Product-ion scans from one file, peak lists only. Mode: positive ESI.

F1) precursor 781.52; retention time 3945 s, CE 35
pk 768.14 999; pk 763.67 471; pk 770.23 397; pk 766.05 384; pk 768.90 348; pk 765.36 280; pk 722.77 253; pk 762.32 218; pk 736.54 212; pk 703.28 201; pk 718.79 186; pk 769.61 176; pk 719.86 132; pk 708.00 124; pk 772.48 122; pk 701.24 120; pk 737.48 114; pk 722.02 96; pk 704.27 96; pk 693.63 94; pk 717.74 89; pk 705.37 85; pk 712.33 83; pk 738.89 82; pk 761.11 78; pk 764.55 78; pk 667.46 76; pk 695.99 70

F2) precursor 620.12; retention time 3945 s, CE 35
pk 610.69 999; pk 601.47 890; pk 602.37 753; pk 608.03 694; pk 563.07 605; pk 604.90 398; pk 534.40 374; pk 606.89 365; pk 551.68 321; pk 560.38 314; pk 611.55 289; pk 603.50 265; pk 556.46 255; pk 548.61 231; pk 554.11 226; pk 529.38 224; pk 609.50 222; pk 553.48 196; pk 549.84 180; pk 606.26 179; pk 533.75 174; pk 404.07 174; pk 600.64 174; pk 505.55 168; pk 555.20 161; pk 557.89 161; pk 540.68 158; pk 559.55 145

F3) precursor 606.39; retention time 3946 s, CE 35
pk 597.48 999; pk 588.22 880; pk 596.79 719; pk 562.59 530; pk 589.47 510; pk 563.55 405; pk 595.82 335; pk 598.35 319; pk 591.11 303; pk 590.43 294; pk 593.73 272; pk 535.26 253; pk 534.24 247; pk 529.25 236; pk 537.40 211; pk 478.36 202; pk 579.99 165; pk 532.96 164; pk 465.21 155; pk 564.93 147; pk 474.42 142; pk 551.08 141; pk 561.43 140; pk 521.70 139; pk 594.42 137; pk 541.38 136; pk 498.15 125; pk 255.61 120

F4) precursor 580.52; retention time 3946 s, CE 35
pk 571.15 999; pk 563.41 839; pk 568.83 775; pk 562.41 656; pk 571.95 510; pk 564.52 470; pk 515.74 420; pk 509.91 406; pk 569.91 354; pk 465.61 319; pk 516.66 317; pk 508.83 309; pk 561.44 304; pk 510.72 277; pk 572.89 269; pk 521.74 247; pk 565.91 239; pk 567.59 225; pk 518.13 219; pk 451.38 204; pk 403.33 204; pk 537.10 185; pk 467.32 166; pk 523.93 165; pk 414.88 153; pk 500.61 137; pk 496.30 135; pk 554.65 130

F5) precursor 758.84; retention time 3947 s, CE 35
pk 746.44 999; pk 741.29 681; pk 740.41 478; pk 673.29 404; pk 749.67 333; pk 715.09 316; pk 475.28 259; pk 742.52 240; pk 716.06 236; pk 483.27 224; pk 748.65 223; pk 485.44 210; pk 665.43 194; pk 743.60 137; pk 744.68 132; pk 468.25 126; pk 699.70 124; pk 590.15 121; pk 565.57 116; pk 466.44 116; pk 747.41 115; pk 354.12 110; pk 691.04 103; pk 501.41 98; pk 516.29 98; pk 674.11 92; pk 411.32 92; pk 456.88 91

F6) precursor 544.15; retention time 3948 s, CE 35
pk 420.48 999; pk 484.43 669; pk 475.54 501; pk 406.46 415; pk 411.90 322; pk 499.32 265; pk 485.04 258; pk 500.12 245; pk 395.36 233; pk 531.99 231; pk 227.07 148; pk 355.25 137; pk 331.44 129; pk 476.48 101; pk 386.37 99; pk 395.96 85; pk 388.37 66; pk 386.99 56; pk 322.80 52; pk 428.96 48; pk 356.12 46; pk 470.36 43; pk 260.29 41; pk 469.38 35; pk 341.35 30; pk 421.54 29; pk 526.30 29; pk 398.08 28

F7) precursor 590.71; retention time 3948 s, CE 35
pk 580.70 999; pk 572.41 971; pk 581.83 804; pk 547.16 415; pk 590.39 390; pk 578.81 366; pk 548.18 351; pk 582.51 290; pk 574.43 246; pk 500.34 245; pk 577.52 243; pk 573.38 235; pk 529.75 215; pk 576.01 188; pk 528.61 179; pk 531.37 175; pk 477.38 171; pk 512.77 167; pk 476.26 165; pk 425.84 159; pk 402.37 146; pk 479.42 142; pk 546.03 140; pk 514.76 138; pk 347.34 136; pk 432.43 123; pk 450.33 121; pk 522.37 112

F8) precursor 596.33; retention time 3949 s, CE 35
pk 586.94 999; pk 578.38 585; pk 579.41 482; pk 530.23 450; pk 553.71 428; pk 596.12 380; pk 585.38 350; pk 522.40 303; pk 584.07 257; pk 587.86 235; pk 551.68 234; pk 537.36 224; pk 577.70 207; pk 503.01 200; pk 582.07 182; pk 469.61 180; pk 569.10 169; pk 460.51 153; pk 525.52 153; pk 571.72 144; pk 588.97 140; pk 582.96 140; pk 552.63 134; pk 590.22 133; pk 539.29 126; pk 523.65 126; pk 524.42 114; pk 472.73 113

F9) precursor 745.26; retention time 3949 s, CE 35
pk 579.35 999; pk 678.51 711; pk 464.35 579; pk 728.01 406; pk 682.53 401; pk 328.20 393; pk 580.61 389; pk 441.22 335; pk 735.79 264; pk 554.25 243; pk 655.77 202; pk 726.95 191; pk 363.36 188; pk 733.47 173; pk 726.32 161; pk 664.47 160; pk 679.56 153; pk 683.54 132; pk 526.24 123; pk 465.46 93; pk 557.33 88; pk 650.38 87; pk 555.32 83; pk 701.61 79; pk 665.45 77; pk 572.40 73; pk 442.30 71; pk 581.47 70

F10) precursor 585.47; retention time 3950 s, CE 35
pk 567.13 999; pk 576.03 939; pk 573.47 810; pk 567.87 699; pk 500.64 454; pk 577.00 429; pk 571.64 395; pk 514.34 379; pk 415.12 364; pk 525.52 326; pk 540.93 297; pk 509.38 290; pk 492.27 246; pk 542.20 244; pk 542.98 219; pk 456.52 191; pk 528.17 185; pk 569.58 183; pk 560.85 180; pk 521.59 178; pk 417.27 171; pk 506.01 163; pk 293.25 162; pk 558.40 159; pk 405.49 159; pk 493.07 155; pk 508.38 137; pk 561.76 134

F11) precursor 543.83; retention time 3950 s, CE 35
pk 420.38 999; pk 484.30 944; pk 475.49 680; pk 406.38 461; pk 499.28 425; pk 411.65 310; pk 531.83 303; pk 395.39 258; pk 227.02 228; pk 484.91 216; pk 500.00 184; pk 355.08 169; pk 386.23 124; pk 525.17 102; pk 355.98 97; pk 331.24 94; pk 526.07 85; pk 476.41 79; pk 388.30 78; pk 322.69 74; pk 469.42 59; pk 483.04 55; pk 429.05 51; pk 481.53 47; pk 260.04 46; pk 462.18 45; pk 408.94 42; pk 387.06 41

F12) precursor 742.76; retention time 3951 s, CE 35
pk 731.12 999; pk 677.52 865; pk 417.36 533; pk 530.52 531; pk 561.00 425; pk 589.56 337; pk 674.66 215; pk 678.59 206; pk 617.95 202; pk 544.89 201; pk 609.46 197; pk 665.93 191; pk 553.40 189; pk 727.52 163; pk 725.35 152; pk 496.25 133; pk 724.30 133; pk 482.41 121; pk 666.75 116; pk 664.58 115; pk 552.48 96; pk 654.47 92; pk 525.05 89; pk 551.74 88; pk 618.59 85; pk 670.59 83; pk 581.26 83; pk 403.35 80

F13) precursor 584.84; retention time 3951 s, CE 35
pk 575.53 999; pk 567.20 658; pk 566.17 516; pk 569.85 302; pk 572.28 287; pk 564.33 266; pk 528.91 228; pk 544.13 156; pk 512.51 147; pk 573.68 142; pk 456.43 109; pk 479.22 106; pk 510.87 106; pk 578.23 105; pk 471.21 98; pk 453.93 86; pk 433.48 82; pk 534.12 82; pk 515.90 81; pk 570.68 75; pk 302.24 73; pk 507.28 73; pk 427.31 70; pk 330.13 70; pk 499.59 68; pk 386.09 67; pk 514.11 66; pk 558.74 64

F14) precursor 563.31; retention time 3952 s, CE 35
pk 520.61 999; pk 491.29 977; pk 458.08 688; pk 487.12 686; pk 554.22 681; pk 390.43 672; pk 552.63 553; pk 545.52 537; pk 403.26 531; pk 452.36 482; pk 551.39 480; pk 518.21 443; pk 318.65 437; pk 499.70 394; pk 556.27 361; pk 492.48 361; pk 501.44 323; pk 425.73 298; pk 547.56 292; pk 557.13 281; pk 482.16 263; pk 448.92 256; pk 550.45 239; pk 335.94 235; pk 519.48 227; pk 493.16 224; pk 310.20 223; pk 387.59 214

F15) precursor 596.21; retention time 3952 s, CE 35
pk 578.24 999; pk 579.31 996; pk 587.61 888; pk 580.32 657; pk 586.80 649; pk 482.70 645; pk 584.07 595; pk 552.25 555; pk 581.75 528; pk 551.36 496; pk 481.39 486; pk 554.29 449; pk 539.23 421; pk 585.92 407; pk 555.94 366; pk 553.41 363; pk 530.12 359; pk 550.07 358; pk 537.43 349; pk 584.79 347; pk 516.48 331; pk 465.68 298; pk 594.44 280; pk 577.27 275; pk 533.82 270; pk 473.28 253; pk 524.87 250; pk 506.00 246

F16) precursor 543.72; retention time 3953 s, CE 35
pk 532.22 999; pk 420.66 972; pk 500.87 893; pk 499.20 822; pk 484.57 719; pk 475.35 636; pk 406.54 521; pk 500.02 492; pk 525.19 482; pk 526.36 451; pk 476.22 358; pk 395.40 341; pk 485.58 327; pk 470.78 267; pk 527.13 262; pk 388.22 249; pk 331.48 243; pk 534.32 241; pk 536.17 240; pk 535.39 220; pk 387.00 209; pk 429.26 204; pk 450.46 190; pk 531.05 187; pk 227.19 180; pk 421.45 162; pk 480.57 157; pk 454.15 152

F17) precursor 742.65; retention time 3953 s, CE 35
pk 731.16 999; pk 677.48 866; pk 417.26 661; pk 561.00 629; pk 530.51 584; pk 678.66 321; pk 674.59 313; pk 589.57 304; pk 617.89 262; pk 553.44 191; pk 609.44 181; pk 665.80 179; pk 544.83 162; pk 725.43 155; pk 394.52 154; pk 482.29 134; pk 724.21 124; pk 727.58 119; pk 654.21 114; pk 632.28 114; pk 547.04 96; pk 618.65 92; pk 697.55 90; pk 531.49 87; pk 666.65 84; pk 516.17 84; pk 699.46 83; pk 496.25 81

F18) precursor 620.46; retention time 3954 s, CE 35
pk 611.36 999; pk 602.58 293; pk 607.80 269; pk 604.40 257; pk 605.54 231; pk 609.14 213; pk 562.70 209; pk 603.54 190; pk 576.44 189; pk 601.49 181; pk 606.97 172; pk 612.52 168; pk 575.56 155; pk 579.48 146; pk 504.19 130; pk 551.11 126; pk 478.79 98; pk 556.04 87; pk 544.41 76; pk 201.07 76; pk 563.52 70; pk 599.98 70; pk 577.86 68; pk 556.96 67; pk 541.97 60; pk 442.39 58; pk 540.99 55; pk 452.10 54

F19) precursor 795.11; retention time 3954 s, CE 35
pk 782.85 999; pk 778.58 477; pk 780.13 322; pk 781.42 316; pk 779.53 258; pk 775.39 241; pk 777.55 158; pk 776.61 137; pk 731.78 113; pk 751.59 81; pk 784.19 77; pk 750.28 71; pk 774.60 67; pk 782.19 66; pk 732.80 58; pk 735.66 45; pk 785.96 38; pk 681.60 36; pk 727.85 35; pk 785.17 34; pk 708.56 30; pk 707.35 29; pk 723.35 28; pk 730.77 28; pk 726.81 27; pk 728.95 25; pk 608.18 24; pk 734.67 22

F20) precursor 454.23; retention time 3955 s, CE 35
pk 363.85 999; pk 444.86 544; pk 381.48 535; pk 436.96 525; pk 439.80 430; pk 439.09 373; pk 386.18 279; pk 318.81 240; pk 453.90 222; pk 409.93 201; pk 435.84 189; pk 409.08 185; pk 394.09 162; pk 438.08 144; pk 412.24 143; pk 411.18 131; pk 443.55 129; pk 413.63 122; pk 446.02 120; pk 364.75 109; pk 390.74 109; pk 382.83 107; pk 397.58 105; pk 414.24 96; pk 446.75 82; pk 427.81 82; pk 388.39 80; pk 380.31 80

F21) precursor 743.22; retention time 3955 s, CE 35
pk 731.34 999; pk 677.59 789; pk 530.49 591; pk 417.40 537; pk 561.07 528; pk 589.60 282; pk 553.59 275; pk 674.69 268; pk 678.51 254; pk 618.06 251; pk 665.88 145; pk 544.72 145; pk 609.32 144; pk 666.58 125; pk 525.09 117; pk 546.88 116; pk 482.46 112; pk 496.33 109; pk 664.58 108; pk 418.45 106; pk 679.84 101; pk 610.13 98; pk 725.10 97; pk 531.50 96; pk 654.61 92; pk 551.66 90; pk 730.65 87; pk 303.21 81

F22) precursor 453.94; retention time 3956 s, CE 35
pk 363.88 999; pk 444.66 472; pk 408.94 470; pk 381.26 360; pk 445.49 274; pk 436.29 260; pk 437.42 249; pk 443.64 246; pk 381.94 237; pk 438.70 230; pk 435.37 194; pk 442.75 163; pk 439.33 160; pk 393.26 149; pk 410.81 147; pk 386.09 146; pk 440.09 136; pk 369.53 135; pk 409.92 123; pk 383.69 112; pk 387.34 105; pk 446.86 101; pk 396.42 98; pk 441.92 91; pk 318.79 90; pk 426.72 87; pk 319.48 81; pk 379.63 81

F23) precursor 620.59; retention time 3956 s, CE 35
pk 611.37 999; pk 602.37 523; pk 604.65 422; pk 607.04 412; pk 608.11 295; pk 555.61 254; pk 608.93 225; pk 610.39 218; pk 551.34 211; pk 575.62 209; pk 603.18 175; pk 557.91 171; pk 605.50 143; pk 534.81 132; pk 579.44 121; pk 620.41 105; pk 560.90 104; pk 545.55 103; pk 473.37 96; pk 577.89 95; pk 526.54 95; pk 510.85 92; pk 509.48 86; pk 576.78 83; pk 511.59 83; pk 507.37 82; pk 561.98 70; pk 535.59 66

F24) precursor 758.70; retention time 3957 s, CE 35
pk 749.34 999; pk 746.18 976; pk 740.93 891; pk 475.43 741; pk 747.02 740; pk 741.65 704; pk 740.24 659; pk 665.60 572; pk 485.45 557; pk 673.37 542; pk 743.45 460; pk 676.64 422; pk 713.61 401; pk 686.14 390; pk 565.39 348; pk 501.27 332; pk 669.56 302; pk 621.87 295; pk 630.24 264; pk 747.78 259; pk 716.80 245; pk 590.85 244; pk 677.47 244; pk 692.84 240; pk 628.98 237; pk 369.17 227; pk 467.40 227; pk 671.91 227

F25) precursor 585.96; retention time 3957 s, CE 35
pk 573.95 999; pk 567.32 939; pk 577.32 822; pk 576.52 803; pk 568.28 722; pk 569.36 590; pk 585.78 423; pk 570.78 401; pk 514.04 362; pk 542.51 334; pk 573.33 324; pk 424.84 322; pk 541.59 309; pk 474.27 307; pk 521.43 302; pk 459.67 299; pk 544.50 292; pk 523.98 266; pk 531.63 226; pk 575.02 221; pk 478.11 212; pk 467.57 210; pk 505.91 193; pk 418.14 187; pk 361.12 181; pk 499.49 181; pk 465.26 180; pk 510.04 176

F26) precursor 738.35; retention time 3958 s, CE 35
pk 726.64 999; pk 403.31 850; pk 663.46 756; pk 560.84 471; pk 516.50 424; pk 546.66 420; pk 664.60 344; pk 589.60 332; pk 647.12 297; pk 646.47 280; pk 667.47 221; pk 659.18 219; pk 561.59 216; pk 610.89 215; pk 404.37 181; pk 725.99 169; pk 720.95 165; pk 668.10 163; pk 537.86 161; pk 496.32 151; pk 723.15 139; pk 602.33 135; pk 289.33 129; pk 693.54 124; pk 482.24 124; pk 717.31 111; pk 611.61 106; pk 517.39 105

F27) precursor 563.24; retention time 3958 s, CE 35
pk 554.03 999; pk 551.13 813; pk 545.08 573; pk 492.26 430; pk 552.32 413; pk 486.64 380; pk 546.41 369; pk 390.32 367; pk 520.40 334; pk 318.75 318; pk 501.45 235; pk 548.03 225; pk 521.58 217; pk 491.04 213; pk 444.27 203; pk 556.36 196; pk 425.61 193; pk 478.06 190; pk 473.63 185; pk 500.26 168; pk 420.43 160; pk 435.43 151; pk 505.44 139; pk 555.19 125; pk 327.93 122; pk 439.69 119; pk 402.67 118; pk 381.62 117

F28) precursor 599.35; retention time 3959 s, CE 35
pk 590.11 999; pk 581.45 846; pk 587.46 676; pk 588.86 553; pk 586.06 524; pk 591.20 519; pk 584.39 482; pk 582.28 376; pk 467.25 321; pk 556.38 319; pk 513.58 318; pk 554.55 284; pk 583.62 256; pk 599.62 252; pk 580.62 250; pk 510.75 249; pk 534.98 243; pk 538.10 238; pk 515.98 214; pk 585.36 212; pk 555.66 207; pk 479.03 157; pk 336.73 152; pk 539.47 140; pk 579.21 137; pk 573.23 135; pk 572.23 129; pk 527.16 127

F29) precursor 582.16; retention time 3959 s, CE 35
pk 573.70 999; pk 572.66 841; pk 564.45 749; pk 563.52 682; pk 521.60 617; pk 569.89 523; pk 571.71 452; pk 539.44 411; pk 425.22 321; pk 525.57 302; pk 523.59 237; pk 522.87 232; pk 581.92 227; pk 538.23 225; pk 455.36 219; pk 476.72 203; pk 541.77 201; pk 516.48 170; pk 567.48 166; pk 555.78 154; pk 565.28 151; pk 557.84 150; pk 513.87 149; pk 556.89 140; pk 540.24 138; pk 490.84 128; pk 566.61 125; pk 570.82 116

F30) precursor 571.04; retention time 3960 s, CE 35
pk 553.28 999; pk 560.53 735; pk 558.67 684; pk 561.87 505; pk 554.31 448; pk 500.58 392; pk 480.65 380; pk 527.78 377; pk 552.19 376; pk 526.41 359; pk 496.79 343; pk 528.91 314; pk 562.69 304; pk 564.60 300; pk 482.47 248; pk 514.46 247; pk 559.32 245; pk 570.68 175; pk 530.48 173; pk 332.06 173; pk 437.58 161; pk 555.17 160; pk 512.20 153; pk 478.16 152; pk 502.32 135; pk 505.25 130; pk 498.39 128; pk 557.14 127

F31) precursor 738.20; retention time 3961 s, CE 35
pk 726.47 999; pk 403.38 744; pk 663.53 669; pk 560.88 538; pk 516.40 391; pk 646.62 387; pk 589.66 348; pk 546.65 330; pk 611.19 265; pk 667.69 265; pk 664.54 254; pk 602.33 192; pk 561.56 162; pk 517.74 155; pk 720.72 147; pk 496.27 142; pk 537.81 122; pk 552.22 119; pk 654.26 96; pk 547.46 96; pk 404.35 88; pk 658.90 85; pk 693.23 84; pk 289.28 83; pk 723.00 79; pk 538.63 78; pk 580.61 71; pk 694.23 71

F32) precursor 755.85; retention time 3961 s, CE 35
pk 743.94 999; pk 735.42 586; pk 741.09 485; pk 737.76 345; pk 587.53 256; pk 663.61 154; pk 673.10 153; pk 664.59 143; pk 743.13 131; pk 712.18 95; pk 738.63 83; pk 693.88 70; pk 403.29 66; pk 522.82 66; pk 692.95 59; pk 683.63 56; pk 628.63 55; pk 713.06 53; pk 516.50 47; pk 685.25 47; pk 523.49 47; pk 615.73 44; pk 573.02 43; pk 694.68 39; pk 736.78 36; pk 565.28 35; pk 674.05 35; pk 508.92 35

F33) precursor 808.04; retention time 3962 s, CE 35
pk 796.02 999; pk 793.15 352; pk 789.66 281; pk 787.24 224; pk 790.56 219; pk 792.35 218; pk 791.49 177; pk 762.92 175; pk 741.60 163; pk 788.50 134; pk 735.92 130; pk 742.59 103; pk 794.28 84; pk 795.18 79; pk 797.87 74; pk 764.02 74; pk 740.06 66; pk 732.58 65; pk 731.28 64; pk 745.74 63; pk 764.80 59; pk 730.18 56; pk 734.73 54; pk 747.97 52; pk 725.34 52; pk 744.67 50; pk 713.10 48; pk 747.12 48

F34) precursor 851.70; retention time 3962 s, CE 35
pk 621.07 999; pk 834.25 880; pk 783.68 819; pk 672.47 712; pk 677.93 519; pk 705.51 457; pk 770.37 372; pk 771.55 371; pk 669.00 349; pk 462.29 316; pk 678.56 306; pk 788.51 301; pk 833.58 285; pk 784.69 284; pk 832.90 282; pk 543.41 274; pk 742.73 268; pk 706.56 228; pk 782.96 194; pk 539.30 194; pk 525.39 184; pk 654.47 175; pk 667.35 165; pk 684.45 157; pk 611.87 145; pk 643.47 139; pk 789.45 133; pk 785.92 132

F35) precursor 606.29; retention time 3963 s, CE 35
pk 597.08 999; pk 588.18 649; pk 589.22 347; pk 594.76 321; pk 585.92 318; pk 591.45 257; pk 587.47 244; pk 529.20 227; pk 564.36 219; pk 590.43 201; pk 542.22 192; pk 540.55 188; pk 592.27 151; pk 563.04 143; pk 475.07 134; pk 565.32 131; pk 549.80 125; pk 547.38 123; pk 562.16 117; pk 535.64 115; pk 456.31 114; pk 543.08 104; pk 595.44 104; pk 601.34 103; pk 593.84 100; pk 545.67 99; pk 548.07 96; pk 458.51 94

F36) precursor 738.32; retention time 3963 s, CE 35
pk 726.46 999; pk 403.37 862; pk 663.58 773; pk 561.04 762; pk 516.47 408; pk 646.34 328; pk 589.64 293; pk 547.22 257; pk 667.69 242; pk 496.53 234; pk 664.49 224; pk 611.06 218; pk 546.42 214; pk 647.14 187; pk 517.76 152; pk 602.23 145; pk 537.81 144; pk 404.30 137; pk 720.78 133; pk 723.16 106; pk 386.36 105; pk 727.31 102; pk 611.70 101; pk 694.30 101; pk 659.51 92; pk 289.24 89; pk 693.11 89; pk 654.45 87

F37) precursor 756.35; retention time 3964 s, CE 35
pk 744.04 999; pk 735.55 575; pk 741.25 395; pk 587.64 232; pk 738.05 178; pk 737.37 145; pk 663.66 131; pk 664.66 127; pk 738.75 86; pk 712.74 80; pk 672.84 77; pk 628.71 71; pk 743.25 69; pk 523.33 67; pk 673.44 65; pk 403.35 61; pk 711.91 57; pk 516.38 46; pk 578.68 46; pk 734.67 45; pk 616.13 42; pk 693.40 41; pk 694.06 41; pk 674.08 34; pk 687.26 30; pk 607.08 30; pk 677.46 29; pk 710.90 29

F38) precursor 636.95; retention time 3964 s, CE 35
pk 618.40 999; pk 619.39 839; pk 624.73 829; pk 627.09 721; pk 622.85 455; pk 628.24 432; pk 621.46 360; pk 592.54 274; pk 551.42 244; pk 620.46 225; pk 565.34 212; pk 566.18 205; pk 505.61 194; pk 580.52 162; pk 518.02 146; pk 485.24 145; pk 521.42 139; pk 563.32 133; pk 523.35 130; pk 567.24 118; pk 508.20 116; pk 466.60 102; pk 636.68 102; pk 569.95 98; pk 630.55 97; pk 464.13 94; pk 574.28 93; pk 289.20 92

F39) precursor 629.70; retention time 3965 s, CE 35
pk 611.45 999; pk 620.27 731; pk 612.23 600; pk 585.66 599; pk 614.65 574; pk 288.12 430; pk 617.94 343; pk 586.56 330; pk 629.68 292; pk 558.94 281; pk 565.93 278; pk 564.83 236; pk 567.43 236; pk 557.25 228; pk 613.24 226; pk 516.21 220; pk 618.76 217; pk 615.59 207; pk 568.49 203; pk 609.52 197; pk 543.76 195; pk 621.06 195; pk 483.47 191; pk 503.04 173; pk 581.96 173; pk 519.51 161; pk 589.15 156; pk 442.32 146

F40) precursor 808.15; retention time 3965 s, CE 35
pk 795.98 999; pk 792.95 514; pk 790.53 263; pk 791.79 247; pk 789.72 227; pk 787.06 217; pk 763.51 159; pk 741.73 157; pk 788.86 157; pk 742.47 113; pk 794.78 112; pk 762.57 105; pk 736.24 97; pk 735.28 68; pk 788.10 65; pk 745.58 64; pk 744.34 63; pk 746.37 62; pk 725.03 54; pk 730.22 54; pk 765.13 53; pk 748.20 48; pk 732.79 45; pk 727.10 45; pk 764.47 45; pk 697.87 44; pk 726.21 43; pk 740.22 43

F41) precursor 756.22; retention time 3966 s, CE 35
pk 744.15 999; pk 735.45 583; pk 741.15 495; pk 743.50 311; pk 738.02 227; pk 587.41 188; pk 673.23 186; pk 663.64 178; pk 664.60 153; pk 737.37 139; pk 736.64 101; pk 712.22 99; pk 588.10 97; pk 738.76 83; pk 734.78 83; pk 693.84 77; pk 628.58 70; pk 403.33 67; pk 522.79 60; pk 616.20 60; pk 516.46 57; pk 742.80 53; pk 713.00 51; pk 693.02 47; pk 694.75 46; pk 578.57 44; pk 710.18 42; pk 665.61 41

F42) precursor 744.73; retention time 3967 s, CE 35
pk 579.43 999; pk 678.55 666; pk 464.30 523; pk 328.06 412; pk 441.27 360; pk 732.20 305; pk 682.51 288; pk 726.42 278; pk 655.81 264; pk 554.53 253; pk 580.65 242; pk 677.71 199; pk 727.07 193; pk 526.22 186; pk 363.30 159; pk 664.61 153; pk 679.55 150; pk 735.70 132; pk 561.31 128; pk 553.85 123; pk 727.84 122; pk 733.17 104; pk 650.32 104; pk 417.35 93; pk 562.30 91; pk 522.28 84; pk 530.46 81; pk 555.34 75

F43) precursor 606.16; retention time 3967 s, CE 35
pk 587.60 999; pk 588.39 960; pk 596.84 845; pk 561.85 803; pk 589.47 639; pk 562.98 617; pk 595.72 571; pk 594.14 394; pk 586.42 389; pk 533.41 348; pk 590.87 316; pk 540.04 266; pk 541.94 250; pk 535.06 240; pk 362.94 235; pk 591.68 223; pk 493.92 222; pk 466.38 201; pk 535.72 184; pk 597.65 183; pk 548.04 179; pk 491.65 178; pk 580.71 170; pk 523.45 170; pk 498.43 160; pk 459.09 154; pk 492.44 153; pk 419.25 150

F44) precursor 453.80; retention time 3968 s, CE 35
pk 444.58 999; pk 363.90 817; pk 381.52 340; pk 408.96 216; pk 442.21 172; pk 438.72 163; pk 436.20 159; pk 435.33 151; pk 379.79 132; pk 437.47 116; pk 374.21 109; pk 388.75 98; pk 441.03 96; pk 425.03 93; pk 382.43 93; pk 433.04 90; pk 366.65 89; pk 341.29 80; pk 398.82 79; pk 409.85 78; pk 453.44 78; pk 439.89 75; pk 390.37 71; pk 426.07 65; pk 385.12 63; pk 411.55 61; pk 413.18 58; pk 387.10 58

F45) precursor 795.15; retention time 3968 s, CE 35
pk 782.92 999; pk 779.79 481; pk 778.47 439; pk 781.64 358; pk 775.35 172; pk 776.49 137; pk 777.60 134; pk 732.88 77; pk 774.18 71; pk 749.82 52; pk 731.60 43; pk 785.62 36; pk 728.78 36; pk 750.80 33; pk 736.09 31; pk 784.61 26; pk 751.55 24; pk 729.91 23; pk 719.11 22; pk 625.11 21; pk 722.84 21; pk 735.19 20; pk 709.08 20; pk 725.20 20

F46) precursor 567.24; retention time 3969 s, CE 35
pk 523.24 999; pk 491.93 842; pk 500.67 841; pk 492.66 580; pk 403.30 571; pk 497.90 559; pk 553.73 405; pk 554.45 382; pk 558.45 347; pk 486.11 296; pk 557.52 293; pk 496.63 271; pk 556.44 215; pk 524.14 213; pk 487.00 210; pk 390.53 200; pk 387.34 199; pk 417.28 186; pk 555.52 186; pk 495.83 185; pk 552.54 184; pk 501.57 183; pk 504.75 177; pk 332.43 166; pk 494.56 160; pk 425.81 150; pk 412.03 136; pk 258.86 131

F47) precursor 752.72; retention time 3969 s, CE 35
pk 734.90 999; pk 667.42 916; pk 734.18 889; pk 467.32 798; pk 743.47 681; pk 739.96 588; pk 658.65 576; pk 737.96 547; pk 740.94 547; pk 665.45 522; pk 353.19 517; pk 709.00 492; pk 624.16 444; pk 475.33 431; pk 567.46 430; pk 732.65 423; pk 485.50 420; pk 468.25 402; pk 457.30 374; pk 736.58 370; pk 440.44 365; pk 695.38 339; pk 661.09 334; pk 709.80 304; pk 666.75 292; pk 688.76 269; pk 548.75 263; pk 686.24 260

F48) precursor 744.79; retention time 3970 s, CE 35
pk 579.49 999; pk 678.59 697; pk 464.38 493; pk 726.79 438; pk 682.51 399; pk 328.08 377; pk 441.23 337; pk 732.53 287; pk 554.40 245; pk 580.71 241; pk 655.67 201; pk 363.27 165; pk 526.33 157; pk 679.46 126; pk 727.84 118; pk 561.50 93; pk 665.25 88; pk 664.49 83; pk 311.25 82; pk 735.40 78; pk 562.59 68; pk 555.35 68; pk 650.43 64; pk 522.29 60; pk 736.08 60; pk 276.13 54; pk 620.20 52; pk 329.27 51

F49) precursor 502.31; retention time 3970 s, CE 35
pk 493.01 999; pk 484.47 935; pk 458.03 533; pk 485.44 415; pk 483.63 375; pk 490.45 367; pk 431.09 292; pk 443.20 283; pk 440.18 275; pk 487.05 269; pk 421.99 250; pk 416.29 243; pk 380.15 240; pk 388.07 232; pk 396.15 215; pk 491.25 206; pk 459.05 206; pk 475.48 198; pk 502.32 190; pk 496.21 183; pk 387.01 172; pk 355.15 171; pk 457.15 165; pk 494.11 162; pk 486.19 161; pk 481.92 152; pk 460.23 143; pk 497.41 136

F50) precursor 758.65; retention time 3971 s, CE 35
pk 740.59 999; pk 746.90 829; pk 715.03 777; pk 694.99 652; pk 695.77 559; pk 742.77 558; pk 744.00 557; pk 748.75 541; pk 673.35 535; pk 715.85 504; pk 630.69 496; pk 745.71 490; pk 679.88 487; pk 684.98 474; pk 713.72 459; pk 739.82 456; pk 667.89 455; pk 467.31 453; pk 636.38 348; pk 680.68 340; pk 749.76 340; pk 675.93 336; pk 674.39 333; pk 741.37 316; pk 580.38 303; pk 585.54 300; pk 632.19 283; pk 475.43 277

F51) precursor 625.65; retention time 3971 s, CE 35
pk 615.08 999; pk 612.94 995; pk 200.96 711; pk 616.41 561; pk 605.86 537; pk 611.14 532; pk 608.13 490; pk 609.54 475; pk 613.65 384; pk 607.03 201; pk 582.76 193; pk 582.03 183; pk 611.75 181; pk 581.00 179; pk 604.70 173; pk 566.21 173; pk 202.15 144; pk 567.12 134; pk 258.29 132; pk 580.35 128; pk 286.11 111; pk 215.98 103; pk 561.82 103; pk 546.61 94; pk 549.80 90; pk 563.97 85; pk 241.06 84; pk 560.71 80
